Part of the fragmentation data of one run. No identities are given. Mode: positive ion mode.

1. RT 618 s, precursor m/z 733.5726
123.0847 Th, 45
123.1193 Th, 48
172.0137 Th, 59
179.1107 Th, 46
179.1900 Th, 46
191.1700 Th, 44
225.1051 Th, 46
228.1330 Th, 44
233.8916 Th, 47
244.1316 Th, 44
257.1723 Th, 63
277.1314 Th, 46
280.2462 Th, 47
293.2003 Th, 87
294.1926 Th, 44
309.2085 Th, 62
310.2196 Th, 44
313.1519 Th, 50
322.1620 Th, 49
335.1315 Th, 65
392.3461 Th, 57
423.3556 Th, 231
424.3510 Th, 48
424.3761 Th, 87
461.3264 Th, 137
475.3274 Th, 67
479.3347 Th, 72
479.3905 Th, 50
653.9891 Th, 47
665.5129 Th, 49
687.5541 Th, 44
729.5164 Th, 50
731.2082 Th, 49
731.5503 Th, 429
731.8185 Th, 49
733.5648 Th, 1000

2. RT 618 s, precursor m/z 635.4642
95.0374 Th, 60
133.1085 Th, 98
172.7869 Th, 57
195.0964 Th, 123
196.0963 Th, 43
197.0804 Th, 1000
197.7745 Th, 27
198.0895 Th, 58
201.1685 Th, 93
213.0990 Th, 73
225.1103 Th, 94
227.1288 Th, 50
227.1813 Th, 84
231.2126 Th, 86
239.7858 Th, 34
271.2513 Th, 54
315.2326 Th, 67
329.2469 Th, 21
339.0767 Th, 48
340.1412 Th, 58
376.3199 Th, 88
423.3405 Th, 45
445.2650 Th, 52
461.3522 Th, 48
516.3655 Th, 42
551.2327 Th, 43
560.3662 Th, 43
566.4399 Th, 42
632.5500 Th, 62
633.1587 Th, 59
633.4409 Th, 96
633.4857 Th, 301
633.6162 Th, 84
633.6804 Th, 70
633.9031 Th, 57
635.4651 Th, 566

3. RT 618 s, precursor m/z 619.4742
115.9666 Th, 77
181.0867 Th, 151
189.0110 Th, 67
191.1916 Th, 63
209.0803 Th, 113
243.2132 Th, 64
268.1435 Th, 66
288.9373 Th, 77
289.9459 Th, 101
329.9561 Th, 168
331.9608 Th, 64
332.9492 Th, 72
332.9990 Th, 81
333.9615 Th, 62
351.9612 Th, 178
352.9452 Th, 127
391.9831 Th, 75
393.9740 Th, 172
413.9329 Th, 65
414.9934 Th, 76
415.9756 Th, 256
416.9630 Th, 64
455.9940 Th, 60
457.9661 Th, 71
476.0005 Th, 286
477.9376 Th, 70
477.9930 Th, 296
494.0187 Th, 63
507.3489 Th, 77
540.0124 Th, 1000
540.9916 Th, 137
557.9752 Th, 81
558.0204 Th, 287
602.0203 Th, 65
617.4750 Th, 172
619.4772 Th, 364

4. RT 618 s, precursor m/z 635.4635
95.0860 Th, 59
109.1075 Th, 58
119.9516 Th, 44
133.0985 Th, 41
137.1289 Th, 44
149.1303 Th, 42
159.1149 Th, 35
163.0723 Th, 35
195.0977 Th, 276
196.1063 Th, 62
197.0787 Th, 1000
198.0811 Th, 139
205.1767 Th, 40
211.0892 Th, 35
215.1722 Th, 40
225.1070 Th, 78
227.1255 Th, 43
231.0636 Th, 44
234.0113 Th, 45
246.2031 Th, 46
285.1643 Th, 31
287.1700 Th, 43
288.9371 Th, 40
312.1619 Th, 42
333.2880 Th, 35
344.9736 Th, 40
359.0734 Th, 43
377.2451 Th, 34
396.3238 Th, 36
405.3691 Th, 35
462.3664 Th, 39
551.9284 Th, 41
564.5197 Th, 45
617.5486 Th, 46
633.4901 Th, 253
635.4634 Th, 540

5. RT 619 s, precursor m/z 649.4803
117.9565 Th, 77
167.0199 Th, 64
176.1115 Th, 61
177.1584 Th, 46
178.1661 Th, 58
187.0078 Th, 87
201.1199 Th, 79
202.1761 Th, 69
207.0433 Th, 89
211.0966 Th, 1000
225.1112 Th, 123
227.1380 Th, 73
241.1255 Th, 89
248.1319 Th, 71
309.1261 Th, 64
362.1122 Th, 77
393.2017 Th, 80
425.3761 Th, 59
469.3550 Th, 46
469.3960 Th, 65
547.4561 Th, 99
551.4504 Th, 41
585.0200 Th, 90
588.3860 Th, 54
591.9685 Th, 54
608.9800 Th, 32
615.6613 Th, 38
617.4084 Th, 81
618.4350 Th, 60
624.5621 Th, 80
646.4385 Th, 46
647.3849 Th, 42
647.4301 Th, 352
647.4943 Th, 68
647.6125 Th, 85
649.4806 Th, 824

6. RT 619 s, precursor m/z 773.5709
105.0724 Th, 213
137.1331 Th, 319
141.0701 Th, 246
146.1007 Th, 221
159.1220 Th, 167
163.1302 Th, 200
165.1254 Th, 363
172.9942 Th, 169
184.0757 Th, 260
191.1773 Th, 454
205.1214 Th, 171
235.1631 Th, 169
237.1838 Th, 160
240.2142 Th, 162
255.2105 Th, 215
258.1704 Th, 165
281.1430 Th, 165
333.2016 Th, 298
335.2238 Th, 554
338.2436 Th, 196
352.2247 Th, 171
363.1706 Th, 206
405.3493 Th, 175
406.3407 Th, 204
445.3301 Th, 210
460.3288 Th, 198
518.0992 Th, 183
535.3710 Th, 571
536.3772 Th, 256
644.9692 Th, 167
695.5203 Th, 162
719.5189 Th, 194
757.6128 Th, 242
771.5419 Th, 392
771.5854 Th, 387
773.5722 Th, 1000

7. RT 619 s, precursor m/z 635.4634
95.0891 Th, 119
195.0962 Th, 474
197.0811 Th, 1000
197.1346 Th, 102
198.0813 Th, 117
199.1146 Th, 33
215.0913 Th, 74
225.1057 Th, 78
231.0302 Th, 73
239.1206 Th, 66
252.1231 Th, 70
269.2190 Th, 64
272.0628 Th, 87
273.2215 Th, 64
296.1576 Th, 69
307.2397 Th, 110
309.1732 Th, 76
310.3151 Th, 76
379.9282 Th, 76
407.3600 Th, 60
421.1707 Th, 51
462.3783 Th, 59
545.2562 Th, 59
561.4236 Th, 69
595.0602 Th, 67
597.0190 Th, 62
604.4583 Th, 58
632.3199 Th, 58
632.4860 Th, 62
633.4294 Th, 76
633.4842 Th, 392
633.5303 Th, 51
635.4708 Th, 433

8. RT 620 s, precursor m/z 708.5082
102.0789 Th, 45
105.0737 Th, 40
149.0984 Th, 40
175.1479 Th, 46
177.1657 Th, 61
187.1489 Th, 45
189.1629 Th, 67
243.1758 Th, 54
279.2292 Th, 42
283.0630 Th, 40
395.3249 Th, 55
421.3629 Th, 61
422.3517 Th, 40
423.3563 Th, 90
424.3694 Th, 42
437.3406 Th, 49
439.2105 Th, 185
440.2041 Th, 96
454.3393 Th, 57
495.2621 Th, 1000
496.2769 Th, 188
551.3288 Th, 782
552.3307 Th, 232
553.3441 Th, 54
607.3917 Th, 778
608.3890 Th, 302
609.3851 Th, 58
610.4054 Th, 69
642.4576 Th, 45
649.4802 Th, 41
663.4506 Th, 511
664.4513 Th, 168
665.4535 Th, 81
704.5750 Th, 43
705.5769 Th, 44
708.5157 Th, 50

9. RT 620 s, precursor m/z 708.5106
383.1366 Th, 32
406.3591 Th, 24
421.3487 Th, 49
439.2044 Th, 158
440.1876 Th, 27
453.3322 Th, 37
495.2681 Th, 753
496.2180 Th, 24
496.2704 Th, 273
497.2781 Th, 45
551.2208 Th, 21
551.3315 Th, 1000
552.2725 Th, 22
552.3344 Th, 293
553.3358 Th, 69
607.3902 Th, 761
608.3978 Th, 408
609.3971 Th, 109
663.4569 Th, 577
664.4598 Th, 259
665.4545 Th, 78
705.5147 Th, 25
708.5127 Th, 22

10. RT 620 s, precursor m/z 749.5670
110.0322 Th, 69
119.0922 Th, 62
185.0056 Th, 70
187.1457 Th, 73
188.1057 Th, 69
221.1913 Th, 76
239.2035 Th, 136
243.1329 Th, 188
245.1567 Th, 314
246.1450 Th, 84
246.1692 Th, 60
251.2448 Th, 74
255.1404 Th, 81
257.1480 Th, 195
258.1444 Th, 125
259.1674 Th, 1000
259.2246 Th, 80
260.1751 Th, 172
261.1798 Th, 807
262.1826 Th, 148
263.1597 Th, 112
295.2208 Th, 73
306.1585 Th, 77
309.2033 Th, 88
311.1454 Th, 104
371.1485 Th, 62
407.3854 Th, 76
459.3600 Th, 74
466.2852 Th, 70
513.1675 Th, 63
513.3741 Th, 81
681.4208 Th, 61
732.6100 Th, 70
746.5352 Th, 91
747.5566 Th, 363
749.5632 Th, 597

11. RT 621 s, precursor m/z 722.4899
439.2104 Th, 39
495.2664 Th, 232
496.2676 Th, 84
551.3308 Th, 274
552.3347 Th, 71
607.3932 Th, 205
608.3944 Th, 80
663.4631 Th, 89
664.4566 Th, 52
685.4351 Th, 1000
686.4375 Th, 44

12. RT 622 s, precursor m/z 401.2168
115.9637 Th, 84
116.9686 Th, 117
131.9818 Th, 157
228.9453 Th, 85
246.0954 Th, 119
248.0773 Th, 46
249.0782 Th, 80
258.0661 Th, 63
258.9607 Th, 141
262.0480 Th, 136
264.1028 Th, 193
266.0166 Th, 66
267.1017 Th, 120
271.1088 Th, 91
276.0839 Th, 68
310.9680 Th, 128
314.0071 Th, 84
319.9774 Th, 220
321.0915 Th, 64
337.1528 Th, 96
340.1187 Th, 84
345.6521 Th, 136
346.6579 Th, 113
348.1442 Th, 87
352.6834 Th, 1000
353.1818 Th, 524
353.4209 Th, 45
353.6837 Th, 130
354.1471 Th, 94
354.1792 Th, 112
374.9411 Th, 118
399.2960 Th, 134

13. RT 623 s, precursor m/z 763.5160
95.0887 Th, 62
101.0511 Th, 81
101.0714 Th, 1000
102.0728 Th, 166
102.1297 Th, 55
107.0943 Th, 57
120.9686 Th, 97
149.1440 Th, 57
164.0035 Th, 97
223.0712 Th, 57
223.1007 Th, 65
225.1194 Th, 48
271.2031 Th, 52
293.1924 Th, 64
299.1996 Th, 63
307.1750 Th, 63
309.2074 Th, 45
309.7951 Th, 44
314.0726 Th, 64
314.2977 Th, 54
351.0993 Th, 69
415.1959 Th, 88
429.1420 Th, 47
479.3595 Th, 58
481.3485 Th, 50
510.3347 Th, 57
577.3836 Th, 45
621.5065 Th, 48
664.3233 Th, 52
719.4490 Th, 58
719.5767 Th, 49
748.5338 Th, 46
759.5812 Th, 97
760.5085 Th, 73
760.5970 Th, 115
761.5995 Th, 219

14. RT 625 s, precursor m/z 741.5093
117.9610 Th, 128
149.1347 Th, 193
163.1133 Th, 179
173.1309 Th, 135
175.1472 Th, 125
191.1466 Th, 101
193.0811 Th, 131
221.1198 Th, 141
241.1837 Th, 117
251.0170 Th, 146
253.2031 Th, 123
255.1289 Th, 115
275.2111 Th, 99
306.2748 Th, 100
313.2878 Th, 138
335.2350 Th, 123
335.2834 Th, 132
405.3491 Th, 99
423.3539 Th, 173
423.3828 Th, 293
424.3756 Th, 124
441.1354 Th, 117
441.2522 Th, 166
487.3421 Th, 104
499.3702 Th, 115
547.2491 Th, 113
589.3986 Th, 103
599.4768 Th, 141
599.5178 Th, 114
601.5172 Th, 179
617.4464 Th, 199
622.9716 Th, 166
659.5225 Th, 128
687.3508 Th, 107
739.5588 Th, 287
741.5089 Th, 1000

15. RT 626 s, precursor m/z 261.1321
154.0828 Th, 74
192.8491 Th, 98
193.8741 Th, 83
208.8842 Th, 125
222.9013 Th, 92
228.8937 Th, 125
229.8971 Th, 102
230.8610 Th, 80
233.9064 Th, 242
238.8860 Th, 123
252.9076 Th, 132
259.1488 Th, 74
261.1339 Th, 1000

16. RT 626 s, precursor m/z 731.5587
111.1163 Th, 94
149.1366 Th, 100
189.1637 Th, 133
192.1830 Th, 58
193.0991 Th, 66
202.1738 Th, 60
214.1217 Th, 62
216.1817 Th, 68
227.1849 Th, 65
233.1528 Th, 90
253.1077 Th, 66
275.1687 Th, 63
291.2102 Th, 71
292.1999 Th, 81
293.2117 Th, 219
295.2283 Th, 94
307.1826 Th, 120
309.2046 Th, 326
310.2019 Th, 57
311.2291 Th, 74
407.3621 Th, 66
409.3115 Th, 69
440.3730 Th, 74
459.3215 Th, 76
463.3528 Th, 67
473.3131 Th, 58
479.3534 Th, 69
651.4995 Th, 72
663.5803 Th, 88
666.5543 Th, 65
686.4497 Th, 141
687.4404 Th, 363
702.5493 Th, 58
715.5666 Th, 61
729.5432 Th, 270
731.5580 Th, 1000

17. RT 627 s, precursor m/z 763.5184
101.0711 Th, 252
120.9669 Th, 156
151.1477 Th, 164
164.0101 Th, 326
183.1047 Th, 158
184.0811 Th, 232
249.2242 Th, 150
291.0500 Th, 191
307.1853 Th, 172
313.0899 Th, 148
314.0599 Th, 232
322.1706 Th, 150
337.1829 Th, 215
337.2405 Th, 397
339.2506 Th, 316
351.2303 Th, 291
351.3007 Th, 150
428.3313 Th, 154
445.3485 Th, 178
465.3423 Th, 184
490.3361 Th, 160
506.8295 Th, 156
507.3572 Th, 182
511.8898 Th, 203
593.4659 Th, 176
600.5165 Th, 166
621.4904 Th, 229
637.2082 Th, 197
715.5048 Th, 180
729.5586 Th, 156
731.5709 Th, 238
732.5452 Th, 260
747.5974 Th, 262
760.5759 Th, 330
761.3078 Th, 162
761.5918 Th, 1000

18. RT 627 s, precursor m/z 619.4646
133.9763 Th, 77
149.1311 Th, 78
201.1420 Th, 91
203.1849 Th, 117
211.0952 Th, 818
212.1042 Th, 140
272.1302 Th, 87
274.9385 Th, 112
285.1825 Th, 77
289.9503 Th, 146
290.0111 Th, 166
290.9301 Th, 257
291.9359 Th, 115
309.9556 Th, 147
330.0034 Th, 90
331.9631 Th, 196
351.9683 Th, 206
352.9431 Th, 81
354.9514 Th, 113
373.9699 Th, 96
393.9753 Th, 297
396.9489 Th, 98
413.9896 Th, 157
414.9612 Th, 142
415.9798 Th, 204
455.9876 Th, 184
475.9936 Th, 411
477.9911 Th, 573
498.0514 Th, 86
539.9355 Th, 115
540.0104 Th, 1000
541.0212 Th, 147
558.0275 Th, 359
558.2592 Th, 113
559.5256 Th, 131
582.2624 Th, 82

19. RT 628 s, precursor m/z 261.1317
96.0876 Th, 216
115.9582 Th, 119
135.0702 Th, 113
154.0866 Th, 157
154.9805 Th, 154
189.1248 Th, 182
204.1002 Th, 138
210.8872 Th, 149
230.8685 Th, 115
259.1205 Th, 71
261.1310 Th, 1000

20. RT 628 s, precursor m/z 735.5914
117.0964 Th, 31
137.1334 Th, 57
149.1346 Th, 55
177.1676 Th, 36
225.0214 Th, 34
231.2137 Th, 38
243.0393 Th, 32
245.0313 Th, 43
247.0367 Th, 35
255.2196 Th, 41
263.0474 Th, 148
265.0531 Th, 43
267.1709 Th, 30
271.1302 Th, 30
281.0561 Th, 64
286.0690 Th, 67
293.2122 Th, 31
294.2013 Th, 39
304.0749 Th, 36
307.1878 Th, 29
363.2662 Th, 38
409.3915 Th, 54
423.3735 Th, 76
446.3584 Th, 36
461.3601 Th, 30
465.3105 Th, 34
477.3447 Th, 39
479.3471 Th, 160
623.5099 Th, 39
653.4167 Th, 58
715.5777 Th, 30
731.5862 Th, 47
732.5761 Th, 99
733.4893 Th, 99
733.5840 Th, 298
735.5918 Th, 1000

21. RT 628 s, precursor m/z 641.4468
204.1928 Th, 27
233.0772 Th, 1000
234.0847 Th, 65
235.0989 Th, 95
244.1523 Th, 24
288.0437 Th, 36
294.9941 Th, 34
347.1126 Th, 24
361.2147 Th, 23
361.2472 Th, 29
363.2435 Th, 21
590.9122 Th, 21
638.7092 Th, 21
641.4539 Th, 444

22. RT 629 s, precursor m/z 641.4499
137.1342 Th, 24
137.8360 Th, 39
197.1210 Th, 26
232.2167 Th, 28
233.0418 Th, 24
233.0761 Th, 1000
234.0821 Th, 87
235.0975 Th, 58
236.0934 Th, 28
237.1193 Th, 25
271.2445 Th, 25
410.3821 Th, 22
639.4549 Th, 32
641.4512 Th, 332

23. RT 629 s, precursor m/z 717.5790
119.0907 Th, 85
191.1804 Th, 97
199.0124 Th, 103
212.1514 Th, 78
218.1613 Th, 81
245.0337 Th, 82
245.0719 Th, 83
275.0890 Th, 77
283.0199 Th, 86
285.0476 Th, 112
292.1818 Th, 79
293.2092 Th, 145
300.2353 Th, 96
301.3041 Th, 79
337.2701 Th, 84
351.1498 Th, 83
357.0705 Th, 91
382.1894 Th, 88
406.3557 Th, 83
423.3598 Th, 115
437.1953 Th, 98
437.2207 Th, 77
440.3660 Th, 89
459.2728 Th, 114
460.2903 Th, 107
461.2007 Th, 97
461.3332 Th, 531
462.3356 Th, 380
525.8416 Th, 122
577.5161 Th, 88
622.4802 Th, 78
669.4094 Th, 99
686.4683 Th, 105
714.5344 Th, 87
715.5411 Th, 185
717.5856 Th, 1000

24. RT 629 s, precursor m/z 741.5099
141.9752 Th, 56
163.1577 Th, 70
164.0112 Th, 84
173.1400 Th, 72
175.1480 Th, 56
203.1852 Th, 69
225.1948 Th, 61
239.0616 Th, 55
250.2563 Th, 53
265.0406 Th, 53
283.0642 Th, 59
306.0809 Th, 124
312.2791 Th, 59
323.2745 Th, 59
335.2247 Th, 69
367.3339 Th, 71
379.2152 Th, 58
391.2726 Th, 54
409.3717 Th, 85
451.3375 Th, 71
458.2452 Th, 123
461.3016 Th, 61
547.3303 Th, 58
559.4644 Th, 61
574.4858 Th, 57
599.5024 Th, 81
600.4884 Th, 100
650.9862 Th, 58
696.4487 Th, 55
698.5859 Th, 86
699.0576 Th, 63
706.4614 Th, 56
738.4905 Th, 75
738.5286 Th, 57
738.6041 Th, 83
741.5186 Th, 1000

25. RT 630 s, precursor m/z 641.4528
109.1015 Th, 33
117.9613 Th, 27
178.1714 Th, 25
219.1744 Th, 22
231.2167 Th, 39
233.0779 Th, 1000
233.1557 Th, 27
234.0827 Th, 83
235.0803 Th, 54
235.1035 Th, 25
241.1069 Th, 25
272.2466 Th, 33
280.2280 Th, 30
325.1335 Th, 23
409.3949 Th, 36
515.3523 Th, 21
571.2440 Th, 22
627.7087 Th, 30
638.4919 Th, 23
639.5462 Th, 49
641.4521 Th, 395

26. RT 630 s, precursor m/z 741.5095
111.1195 Th, 70
153.1255 Th, 114
175.1518 Th, 99
179.1788 Th, 61
189.1661 Th, 65
191.1752 Th, 60
210.2033 Th, 56
219.1482 Th, 93
243.0709 Th, 52
250.1853 Th, 63
261.2220 Th, 53
263.2468 Th, 69
266.0452 Th, 83
283.1128 Th, 54
305.1360 Th, 63
317.2064 Th, 60
318.1736 Th, 67
337.2378 Th, 129
397.2954 Th, 59
415.2842 Th, 61
421.3445 Th, 129
424.3797 Th, 61
444.3909 Th, 53
509.2720 Th, 58
546.3265 Th, 59
583.4608 Th, 64
585.4212 Th, 74
599.4922 Th, 67
600.4814 Th, 55
655.4365 Th, 57
677.5024 Th, 55
686.4421 Th, 54
699.4262 Th, 56
720.5448 Th, 66
739.5072 Th, 70
741.5126 Th, 1000

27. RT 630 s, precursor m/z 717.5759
125.1036 Th, 64
135.1254 Th, 55
147.1202 Th, 38
197.0761 Th, 35
203.1749 Th, 51
217.1666 Th, 51
227.1662 Th, 39
241.1067 Th, 51
241.1349 Th, 40
241.1951 Th, 40
259.2443 Th, 43
281.0126 Th, 42
283.0330 Th, 53
293.2144 Th, 93
328.2397 Th, 44
353.2709 Th, 42
392.2819 Th, 40
404.3396 Th, 37
421.3437 Th, 55
423.3756 Th, 34
460.5450 Th, 40
461.2152 Th, 47
461.3377 Th, 362
462.3285 Th, 91
463.3194 Th, 47
485.2982 Th, 37
574.5201 Th, 38
575.5002 Th, 34
622.0417 Th, 54
642.4729 Th, 39
650.5851 Th, 45
687.2442 Th, 37
713.5249 Th, 34
715.5167 Th, 40
715.5678 Th, 74
717.5807 Th, 1000

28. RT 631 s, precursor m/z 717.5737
108.0966 Th, 59
109.1031 Th, 55
117.9630 Th, 35
127.0526 Th, 43
173.1272 Th, 44
176.0629 Th, 36
255.1718 Th, 44
259.2520 Th, 32
293.2074 Th, 35
305.1302 Th, 37
311.1435 Th, 55
331.1566 Th, 36
340.9709 Th, 32
348.3273 Th, 33
442.3326 Th, 34
447.3279 Th, 36
449.2860 Th, 37
459.2955 Th, 105
461.0582 Th, 42
461.1947 Th, 49
461.2359 Th, 49
461.3351 Th, 638
461.4623 Th, 31
462.3499 Th, 313
537.4773 Th, 35
549.9697 Th, 41
607.4045 Th, 49
621.3937 Th, 31
623.4795 Th, 41
649.4844 Th, 51
650.5822 Th, 52
667.0985 Th, 36
679.5817 Th, 32
715.5134 Th, 89
715.5452 Th, 125
717.5800 Th, 1000

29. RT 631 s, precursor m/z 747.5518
163.0285 Th, 32
171.0769 Th, 41
195.0019 Th, 29
207.0658 Th, 30
207.0970 Th, 34
211.0296 Th, 29
229.1617 Th, 29
260.1735 Th, 32
263.2044 Th, 32
272.1190 Th, 31
281.9780 Th, 30
293.2049 Th, 36
307.1893 Th, 51
321.2447 Th, 34
327.2104 Th, 35
336.2329 Th, 59
387.1724 Th, 39
395.2610 Th, 30
412.2057 Th, 29
413.3419 Th, 38
463.3240 Th, 44
491.3039 Th, 71
492.3248 Th, 40
496.3000 Th, 34
603.4230 Th, 33
619.4677 Th, 41
637.4708 Th, 36
659.5272 Th, 51
681.4583 Th, 30
687.5250 Th, 42
715.5385 Th, 38
744.5582 Th, 56
745.0035 Th, 30
745.5162 Th, 87
745.5688 Th, 186
747.5508 Th, 1000

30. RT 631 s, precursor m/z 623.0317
116.9790 Th, 70
137.1379 Th, 80
266.9436 Th, 66
267.9450 Th, 73
269.9283 Th, 71
289.9474 Th, 123
290.9215 Th, 74
349.9712 Th, 82
351.9501 Th, 106
351.9772 Th, 83
353.9491 Th, 103
365.9737 Th, 93
373.9684 Th, 108
393.9659 Th, 132
396.9643 Th, 137
411.9730 Th, 77
413.9787 Th, 152
414.9658 Th, 101
415.9750 Th, 228
455.9855 Th, 174
457.9892 Th, 163
458.9702 Th, 83
475.9946 Th, 231
477.9945 Th, 309
478.9749 Th, 149
493.9988 Th, 88
521.0610 Th, 73
540.0027 Th, 914
541.0176 Th, 248
558.0117 Th, 387
559.0228 Th, 111
619.5225 Th, 72
620.3577 Th, 78
620.4703 Th, 105
621.4552 Th, 96
623.0326 Th, 1000

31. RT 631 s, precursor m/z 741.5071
101.0602 Th, 141
107.0750 Th, 88
111.1189 Th, 116
121.0670 Th, 90
137.0979 Th, 78
149.1207 Th, 78
258.2242 Th, 109
306.2877 Th, 95
311.0834 Th, 80
317.2063 Th, 95
323.2716 Th, 84
325.1990 Th, 82
328.0681 Th, 83
335.2155 Th, 127
391.2723 Th, 118
392.3220 Th, 95
411.1949 Th, 80
419.2916 Th, 113
423.3711 Th, 177
425.3568 Th, 119
439.3459 Th, 161
451.0096 Th, 81
461.2161 Th, 87
469.3118 Th, 80
499.4108 Th, 116
523.4403 Th, 78
599.5114 Th, 259
686.4174 Th, 86
687.8286 Th, 90
698.6075 Th, 81
703.5347 Th, 132
737.6035 Th, 84
738.4954 Th, 139
738.6154 Th, 103
739.5635 Th, 89
741.5074 Th, 1000

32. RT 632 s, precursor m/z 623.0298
108.0879 Th, 135
200.9992 Th, 70
211.0828 Th, 96
227.1249 Th, 78
235.2008 Th, 86
289.9457 Th, 73
311.1961 Th, 70
311.9524 Th, 69
329.9423 Th, 79
330.9919 Th, 80
333.9558 Th, 76
347.2714 Th, 72
350.9459 Th, 77
351.9537 Th, 84
353.9489 Th, 119
372.8528 Th, 69
373.9686 Th, 79
393.9726 Th, 167
413.9778 Th, 188
415.9671 Th, 129
416.9615 Th, 71
455.9707 Th, 205
457.9761 Th, 129
475.9928 Th, 227
476.9922 Th, 86
477.9925 Th, 383
497.9937 Th, 83
540.0061 Th, 845
541.0116 Th, 87
541.9995 Th, 89
558.0139 Th, 126
619.4695 Th, 92
620.3690 Th, 68
620.4479 Th, 75
620.6091 Th, 140
623.0363 Th, 1000

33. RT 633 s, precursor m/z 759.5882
164.0096 Th, 63
184.0757 Th, 136
189.0050 Th, 74
189.1663 Th, 86
208.8882 Th, 71
209.1136 Th, 72
237.1102 Th, 82
253.1367 Th, 72
264.0278 Th, 67
313.2510 Th, 64
319.2251 Th, 81
335.2241 Th, 197
337.2337 Th, 317
337.7371 Th, 80
339.2406 Th, 90
342.4118 Th, 84
351.0774 Th, 76
353.3031 Th, 64
416.2910 Th, 67
423.3709 Th, 106
439.3417 Th, 70
445.3393 Th, 76
461.3491 Th, 83
477.3433 Th, 67
481.2387 Th, 87
606.5126 Th, 62
679.4480 Th, 72
713.2388 Th, 79
718.5926 Th, 71
719.4509 Th, 86
721.5191 Th, 66
725.4982 Th, 68
729.5424 Th, 103
757.5134 Th, 88
757.5776 Th, 307
759.5916 Th, 1000

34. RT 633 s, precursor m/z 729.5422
119.0869 Th, 118
121.0091 Th, 96
121.1003 Th, 102
130.1618 Th, 117
149.0837 Th, 113
153.0540 Th, 113
167.9966 Th, 123
177.1612 Th, 134
211.1250 Th, 130
290.1737 Th, 140
293.1435 Th, 90
293.2161 Th, 372
295.2241 Th, 96
316.0950 Th, 109
336.1714 Th, 98
337.2062 Th, 110
428.3185 Th, 106
433.0333 Th, 93
433.3071 Th, 928
434.3079 Th, 257
442.3382 Th, 90
451.3381 Th, 94
453.3427 Th, 107
469.3191 Th, 90
475.3184 Th, 197
503.3659 Th, 101
559.4996 Th, 113
685.4359 Th, 1000
686.4332 Th, 598
690.1246 Th, 104
699.5458 Th, 111
711.4744 Th, 113
711.5480 Th, 94
725.4815 Th, 92
727.5055 Th, 113
729.5490 Th, 628

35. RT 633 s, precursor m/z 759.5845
95.0892 Th, 83
99.0788 Th, 77
115.9690 Th, 68
153.0570 Th, 68
166.0537 Th, 59
191.1853 Th, 76
207.1372 Th, 61
239.2413 Th, 65
262.1400 Th, 62
274.2457 Th, 68
317.2151 Th, 62
333.1995 Th, 155
335.2131 Th, 68
336.2208 Th, 68
337.2388 Th, 234
338.2388 Th, 116
339.2462 Th, 59
348.1795 Th, 67
349.1996 Th, 159
350.1618 Th, 64
353.2459 Th, 73
599.4900 Th, 123
614.6053 Th, 69
616.5175 Th, 60
621.4956 Th, 83
622.4762 Th, 61
645.4803 Th, 61
650.4833 Th, 73
717.5790 Th, 66
718.5792 Th, 84
721.5384 Th, 69
755.5474 Th, 81
756.5829 Th, 68
757.5662 Th, 432
757.6569 Th, 69
759.5838 Th, 1000

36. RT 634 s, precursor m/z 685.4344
129.1049 Th, 92
147.1145 Th, 96
181.1742 Th, 67
189.1591 Th, 56
217.1605 Th, 80
231.1998 Th, 118
239.1906 Th, 86
254.0326 Th, 74
257.2307 Th, 67
281.0964 Th, 100
283.2361 Th, 93
304.2113 Th, 58
399.2144 Th, 89
409.3585 Th, 56
454.3570 Th, 100
458.4815 Th, 80
497.3232 Th, 102
615.4856 Th, 493
616.5214 Th, 337
616.5730 Th, 50
617.4985 Th, 93
618.4909 Th, 131
624.5344 Th, 51
625.9868 Th, 73
641.4665 Th, 99
643.4748 Th, 84
648.5729 Th, 59
649.4827 Th, 86
669.5846 Th, 80
682.7873 Th, 89
683.3044 Th, 82
683.3835 Th, 70
683.5118 Th, 90
685.4271 Th, 1000

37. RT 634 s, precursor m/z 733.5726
123.1113 Th, 147
149.1252 Th, 93
259.1564 Th, 133
270.0896 Th, 95
271.2294 Th, 108
283.1931 Th, 99
293.2054 Th, 335
293.2419 Th, 97
295.1524 Th, 91
299.2287 Th, 162
305.0555 Th, 112
309.2019 Th, 119
311.2190 Th, 122
319.2185 Th, 117
327.2105 Th, 103
341.2002 Th, 122
395.3894 Th, 106
411.0465 Th, 134
414.1119 Th, 98
423.3696 Th, 233
432.9920 Th, 93
433.2420 Th, 134
433.3086 Th, 338
435.3105 Th, 206
477.3271 Th, 111
479.3116 Th, 107
576.5049 Th, 116
665.4866 Th, 106
701.4932 Th, 108
715.0325 Th, 151
716.5416 Th, 97
717.5190 Th, 107
729.5163 Th, 94
730.5382 Th, 528
731.5706 Th, 1000
733.5788 Th, 755

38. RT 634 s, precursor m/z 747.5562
100.9599 Th, 267
145.1044 Th, 136
147.1129 Th, 277
155.0405 Th, 227
189.0038 Th, 150
189.1559 Th, 140
207.0414 Th, 146
286.1450 Th, 162
293.6986 Th, 160
307.1860 Th, 162
309.2061 Th, 174
323.2177 Th, 138
324.2256 Th, 154
337.2404 Th, 186
377.2527 Th, 142
377.3138 Th, 150
414.2902 Th, 162
463.1954 Th, 146
491.3165 Th, 164
493.3194 Th, 180
514.3021 Th, 150
563.4413 Th, 162
604.4125 Th, 150
615.5011 Th, 223
631.4395 Th, 164
659.6251 Th, 170
674.4684 Th, 140
681.6197 Th, 142
699.4983 Th, 156
701.5097 Th, 176
703.5411 Th, 162
714.4794 Th, 144
731.5465 Th, 164
733.5726 Th, 152
744.5774 Th, 178
745.5654 Th, 1000

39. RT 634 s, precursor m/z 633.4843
114.0936 Th, 196
165.0811 Th, 76
191.1825 Th, 222
194.1155 Th, 118
195.0994 Th, 815
196.1100 Th, 112
205.1194 Th, 142
284.0406 Th, 50
366.9862 Th, 125
379.2053 Th, 48
407.3742 Th, 121
461.3778 Th, 183
521.3702 Th, 149
573.3290 Th, 76
588.9839 Th, 108
591.4315 Th, 252
619.4313 Th, 78
630.5629 Th, 187
631.3973 Th, 75
631.4688 Th, 293
633.4797 Th, 1000

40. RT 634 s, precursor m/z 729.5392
107.9686 Th, 76
133.9752 Th, 106
175.1532 Th, 120
211.1460 Th, 90
215.1549 Th, 119
228.9629 Th, 77
249.1447 Th, 80
276.1225 Th, 93
293.2073 Th, 274
304.1900 Th, 87
309.2070 Th, 96
313.2117 Th, 84
319.2190 Th, 213
320.2267 Th, 86
337.1805 Th, 113
383.2689 Th, 78
409.3869 Th, 93
423.3639 Th, 177
433.3084 Th, 1000
434.3058 Th, 213
437.3443 Th, 127
439.3620 Th, 84
511.1558 Th, 94
537.0405 Th, 76
591.5574 Th, 80
659.4924 Th, 107
663.4805 Th, 137
685.4381 Th, 442
686.4447 Th, 372
687.4395 Th, 128
687.5156 Th, 94
711.5118 Th, 120
726.5490 Th, 84
727.4171 Th, 79
727.4847 Th, 176
729.5471 Th, 795

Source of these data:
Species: Trachymyrmex septentrionalis fungus garden (with Leucoagaricus fungus)
Acquired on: maXis
Setting: North Carolina (colony collection site)
Health: healthy
Extract: dichloromethane-methanol 2:1
Material: fungus garden
Latitude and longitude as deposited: 34.68 N, 78.60 W
Method: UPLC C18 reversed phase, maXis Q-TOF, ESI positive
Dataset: Fungus-growing T. septentrionalis Gardens Extracts LC-MS/MS
